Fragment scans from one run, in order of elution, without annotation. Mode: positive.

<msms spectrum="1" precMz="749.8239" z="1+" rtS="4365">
<mz>749.833 731.821 357.391 356.390 301.329 300.326 296.329 273.297 272.295 244.263</mz>
<intensity>100.0 21.4 15.5 26.6 51.7 85.9 24.0 34.9 68.3 25.5</intensity>
</msms>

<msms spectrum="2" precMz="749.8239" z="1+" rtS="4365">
<mz>732.943 732.020 731.281 693.819 565.795 381.422 371.412 370.431 300.310 272.267</mz>
<intensity>100.0 89.3 35.2 8.2 6.2 12.1 5.7 10.3 34.7 29.6</intensity>
</msms>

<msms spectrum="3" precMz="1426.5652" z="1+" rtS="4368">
<mz>791.876 790.873 773.865 772.862 637.704 636.701 535.600 534.597 520.583 296.331</mz>
<intensity>100.0 80.1 7.9 5.2 9.4 11.2 13.8 23.6 2.1 3.0</intensity>
</msms>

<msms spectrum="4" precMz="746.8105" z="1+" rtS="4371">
<mz>729.912 728.942 711.939 710.956 686.914 605.769 564.848 550.859 368.439 184.145</mz>
<intensity>95.9 100.0 9.3 10.7 7.6 36.8 66.6 4.9 6.3 11.9</intensity>
</msms>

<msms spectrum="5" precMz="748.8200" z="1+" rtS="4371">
<mz>748.826 730.818 356.388 300.325 296.331 282.315 272.294 268.300 244.263 216.231</mz>
<intensity>100.0 2.9 5.7 16.0 3.4 1.9 13.7 3.2 4.9 1.7</intensity>
</msms>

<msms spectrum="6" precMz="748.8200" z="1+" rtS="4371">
<mz>731.909 730.932 328.385 300.376 244.291</mz>
<intensity>87.7 100.0 6.6 67.7 11.2</intensity>
</msms>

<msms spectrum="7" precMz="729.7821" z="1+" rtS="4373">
<mz>712.875 711.900 702.929 673.877 659.885 561.738 547.715 505.665 477.576 391.418</mz>
<intensity>11.0 100.0 26.1 8.9 9.7 8.3 8.8 8.3 8.2 10.2</intensity>
</msms>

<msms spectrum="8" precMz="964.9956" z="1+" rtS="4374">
<mz>948.077 947.188 909.013 907.956 852.937 707.727 682.722 681.751 679.780 625.725</mz>
<intensity>7.1 15.2 100.0 27.2 9.8 13.0 14.0 18.9 8.4 6.6</intensity>
</msms>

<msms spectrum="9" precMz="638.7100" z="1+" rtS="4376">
<mz>620.900 619.914</mz>
<intensity>20.8 100.0</intensity>
</msms>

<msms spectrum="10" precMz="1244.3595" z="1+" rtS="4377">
<mz>664.732 636.701 608.670 580.639 352.393 296.330</mz>
<intensity>29.0 100.0 98.9 24.8 4.9 2.2</intensity>
</msms>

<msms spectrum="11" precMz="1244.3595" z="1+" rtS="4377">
<mz>664.841 637.700 636.824 609.768 608.797 580.765</mz>
<intensity>33.2 2.1 100.0 2.0 97.4 23.7</intensity>
</msms>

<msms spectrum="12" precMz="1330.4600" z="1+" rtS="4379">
<mz>666.740 665.736 664.732 647.727 353.397 352.393</mz>
<intensity>48.8 100.0 49.4 2.5 2.8 3.6</intensity>
</msms>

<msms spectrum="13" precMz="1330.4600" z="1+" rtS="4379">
<mz>667.656 666.835 665.887 664.943</mz>
<intensity>2.2 47.6 100.0 56.3</intensity>
</msms>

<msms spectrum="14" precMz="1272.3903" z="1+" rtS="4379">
<mz>665.736 664.732 637.705 636.701 609.673 608.669 353.397 352.394 296.331</mz>
<intensity>100.0 86.2 64.9 66.5 85.3 89.9 3.4 7.9 2.2</intensity>
</msms>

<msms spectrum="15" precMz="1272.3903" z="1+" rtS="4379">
<mz>665.859 664.841 637.834 636.821 610.639 609.790 608.794</mz>
<intensity>100.0 90.4 60.0 62.2 3.8 71.3 78.4</intensity>
</msms>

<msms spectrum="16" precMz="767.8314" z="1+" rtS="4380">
<mz>664.732 650.716 636.701 618.691 352.393 324.362 132.138</mz>
<intensity>2.9 4.1 100.0 7.4 10.1 9.6 18.2</intensity>
</msms>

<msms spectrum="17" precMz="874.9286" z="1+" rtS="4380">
<mz>858.057 857.084 856.223 840.072 839.163 821.964 638.838 575.685 550.687 519.732</mz>
<intensity>33.7 70.7 8.5 100.0 8.0 13.1 14.2 21.2 10.6 8.2</intensity>
</msms>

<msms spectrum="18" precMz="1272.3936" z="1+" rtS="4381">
<mz>664.732 636.701 608.669 352.393</mz>
<intensity>100.0 37.1 96.0 5.4</intensity>
</msms>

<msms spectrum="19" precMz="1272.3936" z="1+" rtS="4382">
<mz>664.876 636.812 609.560 608.802</mz>
<intensity>100.0 32.8 3.1 78.1</intensity>
</msms>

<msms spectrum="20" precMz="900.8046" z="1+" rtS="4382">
<mz>883.058 882.062 665.562 664.842</mz>
<intensity>10.1 5.0 4.3 100.0</intensity>
</msms>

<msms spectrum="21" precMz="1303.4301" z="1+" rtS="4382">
<mz>667.742 666.739 665.735 664.730 639.710 638.707 637.704 636.701 353.393 352.394</mz>
<intensity>36.2 100.0 96.9 32.0 30.0 98.8 98.5 34.7 4.6 4.1</intensity>
</msms>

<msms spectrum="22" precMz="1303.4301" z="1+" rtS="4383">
<mz>667.860 666.871 665.874 664.891 639.817 638.845 637.856 636.866</mz>
<intensity>39.0 97.0 100.0 30.0 26.8 85.5 93.4 32.4</intensity>
</msms>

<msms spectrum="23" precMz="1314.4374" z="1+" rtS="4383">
<mz>737.637 664.731 650.716 646.719 632.705 356.388 352.393 338.377</mz>
<intensity>2.1 100.0 98.2 9.0 9.7 3.9 29.4 9.8</intensity>
</msms>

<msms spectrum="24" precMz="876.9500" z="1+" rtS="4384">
<mz>860.012 859.105 858.418 842.042 841.045 824.065 603.741 577.639 576.713 575.738</mz>
<intensity>69.1 44.9 10.3 100.0 9.9 14.2 24.7 63.6 12.3 8.0</intensity>
</msms>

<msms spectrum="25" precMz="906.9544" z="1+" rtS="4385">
<mz>890.021 889.084 872.178 842.108 661.819 635.777 633.722 607.677 605.754 577.613</mz>
<intensity>38.8 91.4 27.8 22.2 22.3 63.0 41.1 68.8 100.0 31.8</intensity>
</msms>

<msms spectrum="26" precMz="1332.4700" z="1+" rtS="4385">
<mz>668.747 667.742 666.739 665.735 664.731 353.397 352.394</mz>
<intensity>16.4 63.9 100.0 68.6 15.0 3.8 2.9</intensity>
</msms>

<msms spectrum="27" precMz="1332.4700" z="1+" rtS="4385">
<mz>668.810 667.816 666.846 665.890 664.935</mz>
<intensity>16.5 70.0 100.0 72.3 21.0</intensity>
</msms>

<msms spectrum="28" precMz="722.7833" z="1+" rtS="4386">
<mz>706.708 705.678 704.880 704.007 667.805 666.746 662.869 634.965 624.842 355.385</mz>
<intensity>17.3 100.0 61.0 15.1 18.1 38.3 15.9 11.4 11.3 11.1</intensity>
</msms>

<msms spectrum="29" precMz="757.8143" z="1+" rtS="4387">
<mz>739.918 673.868 645.756 631.786 603.836 575.791 561.667 547.701 519.618 505.561</mz>
<intensity>100.0 10.4 10.4 9.8 9.3 10.6 9.7 9.9 10.8 9.6</intensity>
</msms>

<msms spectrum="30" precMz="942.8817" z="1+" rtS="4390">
<mz>926.122 925.138 924.178 907.119 897.206 887.006 886.097 885.212 884.002 883.095</mz>
<intensity>17.3 100.0 29.5 9.5 6.0 26.5 20.8 8.0 9.4 7.9</intensity>
</msms>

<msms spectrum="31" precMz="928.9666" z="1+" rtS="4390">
<mz>913.183 912.190 911.146 902.158 895.071 894.117 884.212 874.010 873.011 872.096</mz>
<intensity>35.7 100.0 17.3 6.4 6.0 9.2 4.0 58.8 43.3 6.6</intensity>
</msms>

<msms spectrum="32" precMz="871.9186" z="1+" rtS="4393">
<mz>855.016 854.081 853.228 836.048 830.040 815.869 814.048 812.016 665.880 664.893</mz>
<intensity>8.5 100.0 7.4 13.6 5.8 8.1 7.3 4.8 13.9 5.3</intensity>
</msms>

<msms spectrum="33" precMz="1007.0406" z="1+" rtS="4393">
<mz>1007.044 950.849 894.788 893.785 838.728 837.725 782.664 665.741 664.737 629.521</mz>
<intensity>27.5 11.5 100.0 13.0 32.1 8.1 3.3 3.4 2.7 6.9</intensity>
</msms>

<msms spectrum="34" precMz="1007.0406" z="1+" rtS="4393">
<mz>989.183 951.839 951.021 950.306 895.007 665.939 629.746</mz>
<intensity>7.8 4.1 100.0 12.2 12.7 3.1 3.8</intensity>
</msms>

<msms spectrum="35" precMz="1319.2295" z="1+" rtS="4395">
<mz>1303.003 1302.369 1263.860 1052.188 771.898 735.919 734.889 709.863 708.803 681.766</mz>
<intensity>8.0 100.0 7.1 9.8 9.7 9.6 19.0 21.2 15.5 7.1</intensity>
</msms>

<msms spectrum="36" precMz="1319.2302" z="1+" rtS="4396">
<mz>1301.311 1283.425 1273.747 1263.863 1259.738 915.824 736.772 708.624 680.687 653.768</mz>
<intensity>54.7 28.6 22.3 18.3 29.2 15.5 32.4 100.0 48.7 19.3</intensity>
</msms>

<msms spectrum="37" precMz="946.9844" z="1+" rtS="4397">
<mz>930.065 929.133 912.208 891.956 884.198 675.757 649.688 647.764 645.724 575.689</mz>
<intensity>53.1 80.7 23.6 20.5 53.1 42.0 21.7 100.0 83.7 17.7</intensity>
</msms>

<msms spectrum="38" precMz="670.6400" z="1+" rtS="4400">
<mz>651.733 621.936 453.549 356.407 355.403 354.400 353.394 293.000 156.810 106.907</mz>
<intensity>63.9 20.8 21.1 43.0 100.0 70.4 38.7 19.6 18.7 21.6</intensity>
</msms>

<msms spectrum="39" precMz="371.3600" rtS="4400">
<mz>289.308 288.333 274.231 259.245 258.216 245.189 244.211 234.273 203.179 162.169</mz>
<intensity>84.0 56.1 56.1 80.6 80.7 98.7 100.0 72.9 55.6 69.2</intensity>
</msms>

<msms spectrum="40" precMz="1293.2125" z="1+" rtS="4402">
<mz>1275.351 1233.643 1041.974 1033.150 734.948 709.432 708.712 706.697 681.914 680.710</mz>
<intensity>21.8 5.9 5.5 5.1 5.2 7.1 100.0 14.7 6.9 28.3</intensity>
</msms>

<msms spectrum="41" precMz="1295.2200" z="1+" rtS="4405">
<mz>1277.411 1235.499 736.859 734.814 710.750 709.766 708.752 706.694 694.700 681.846</mz>
<intensity>42.0 18.3 67.1 60.2 35.0 100.0 57.3 12.6 21.3 19.9</intensity>
</msms>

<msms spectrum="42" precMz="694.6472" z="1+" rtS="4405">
<mz>677.828 676.949 676.077 632.768 606.732 604.935 588.896 548.789 521.708 520.765</mz>
<intensity>36.1 87.0 56.3 27.8 42.1 43.2 35.4 100.0 24.0 53.7</intensity>
</msms>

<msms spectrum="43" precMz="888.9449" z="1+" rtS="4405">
<mz>872.029 871.094 854.190 853.583 776.059 622.836 604.777 594.831 566.752 267.298</mz>
<intensity>100.0 90.4 53.7 21.6 17.3 34.1 34.6 16.2 24.9 13.3</intensity>
</msms>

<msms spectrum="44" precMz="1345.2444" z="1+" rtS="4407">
<mz>1335.495 1329.753 1328.562 1300.290 1234.322 1202.720 869.071 785.833 784.927 681.884</mz>
<intensity>18.9 19.0 98.7 19.5 19.1 27.7 25.8 80.8 100.0 19.6</intensity>
</msms>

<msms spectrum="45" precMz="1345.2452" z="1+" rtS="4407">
<mz>1327.584 784.844 784.219 742.903 739.957 681.902 680.841 679.866 666.966 666.008</mz>
<intensity>80.8 100.0 26.2 17.0 24.7 20.7 23.5 31.1 33.9 25.6</intensity>
</msms>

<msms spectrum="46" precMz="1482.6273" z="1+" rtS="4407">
<mz>820.910 819.906 818.904 666.739 665.735 664.730</mz>
<intensity>63.2 100.0 39.7 3.9 12.0 7.8</intensity>
</msms>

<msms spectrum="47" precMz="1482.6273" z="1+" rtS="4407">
<mz>821.061 820.091 819.128 665.922 664.889</mz>
<intensity>57.3 100.0 47.6 5.9 3.9</intensity>
</msms>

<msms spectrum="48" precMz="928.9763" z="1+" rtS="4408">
<mz>912.102 911.118 910.131 897.125 894.040 893.262 873.100 871.113 869.178 617.805</mz>
<intensity>100.0 51.6 4.0 5.2 11.1 4.7 11.6 4.3 4.6 3.4</intensity>
</msms>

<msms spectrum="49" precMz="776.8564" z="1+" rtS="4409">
<mz>776.858 758.848 356.388 300.326 296.331 282.315 272.295 268.300 254.284 216.232</mz>
<intensity>100.0 3.8 1.8 25.4 5.8 2.8 13.0 3.3 1.1 1.0</intensity>
</msms>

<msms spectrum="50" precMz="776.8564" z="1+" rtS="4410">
<mz>759.997 759.043 300.374 282.330 273.285 272.306</mz>
<intensity>52.6 84.2 100.0 8.0 4.7 42.6</intensity>
</msms>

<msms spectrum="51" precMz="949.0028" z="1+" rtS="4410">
<mz>932.173 931.110 914.180 675.728 661.750 649.733 647.707 579.676 565.596 551.642</mz>
<intensity>35.2 43.1 22.7 72.9 21.8 51.5 100.0 17.1 15.3 23.5</intensity>
</msms>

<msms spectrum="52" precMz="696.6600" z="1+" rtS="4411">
<mz>593.671 395.320 392.246 352.394 304.269 285.774</mz>
<intensity>100.0 59.3 68.6 84.2 63.4 49.9</intensity>
</msms>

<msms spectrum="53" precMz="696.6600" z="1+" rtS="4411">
<mz>679.825 678.789 677.853 661.713 638.719 522.756 371.370 370.439 369.407 352.704</mz>
<intensity>20.8 100.0 13.3 17.1 15.8 22.8 31.7 69.1 19.3 17.2</intensity>
</msms>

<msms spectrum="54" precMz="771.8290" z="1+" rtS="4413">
<mz>754.922 753.932 745.025 701.851 687.927 645.899 589.806 561.718 505.677 503.600</mz>
<intensity>8.5 100.0 14.7 9.8 10.9 8.0 8.7 8.7 10.3 8.2</intensity>
</msms>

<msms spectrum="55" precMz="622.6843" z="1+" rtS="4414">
<mz>604.729 578.770 354.429 323.369 300.360 298.351 283.321 282.340 254.307 216.243</mz>
<intensity>21.3 15.8 17.5 7.2 100.0 16.0 20.1 80.5 11.2 13.5</intensity>
</msms>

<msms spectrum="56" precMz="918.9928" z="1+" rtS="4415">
<mz>902.104 901.179 900.281 884.129 883.177 866.072 652.025 650.876 595.769 594.775</mz>
<intensity>75.1 100.0 30.8 90.0 8.9 18.7 10.9 30.5 15.1 43.2</intensity>
</msms>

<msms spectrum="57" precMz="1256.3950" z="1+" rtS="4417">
<mz>1239.432 1238.448 1200.210 1196.550 709.855 696.689 695.684 694.739 680.633 669.657</mz>
<intensity>17.4 44.8 26.6 35.3 11.1 9.8 100.0 78.9 13.9 19.8</intensity>
</msms>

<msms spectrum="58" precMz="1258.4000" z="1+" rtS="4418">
<mz>1240.482 1202.359 1198.558 697.723 695.862 664.859 650.805 636.934 608.831 594.753</mz>
<intensity>25.5 18.2 11.6 13.2 9.6 100.0 14.9 14.0 24.7 73.1</intensity>
</msms>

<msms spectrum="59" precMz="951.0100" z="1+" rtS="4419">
<mz>934.136 933.220 932.218 894.969 820.165 677.835 676.836 651.797 650.737 649.715</mz>
<intensity>40.5 100.0 51.0 30.7 79.4 33.9 22.6 21.3 18.7 35.1</intensity>
</msms>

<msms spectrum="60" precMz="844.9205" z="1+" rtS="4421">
<mz>828.054 827.058 786.985 746.951 659.654 608.798 594.816 590.776 588.765 532.678</mz>
<intensity>50.7 100.0 9.5 10.1 7.3 32.6 7.6 8.8 19.1 11.9</intensity>
</msms>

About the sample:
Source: Homo sapiens
MS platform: LTQ Orbitrap Velos
Preparation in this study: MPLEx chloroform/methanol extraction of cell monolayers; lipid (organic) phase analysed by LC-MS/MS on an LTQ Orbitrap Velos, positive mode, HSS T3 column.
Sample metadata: method: lipidomics LC-MS/MS positive mode, HSS T3 column, LTQ Orbitrap Velos; material: primary human airway epithelial cells; treatment: mock infection; time: 48 h
Title: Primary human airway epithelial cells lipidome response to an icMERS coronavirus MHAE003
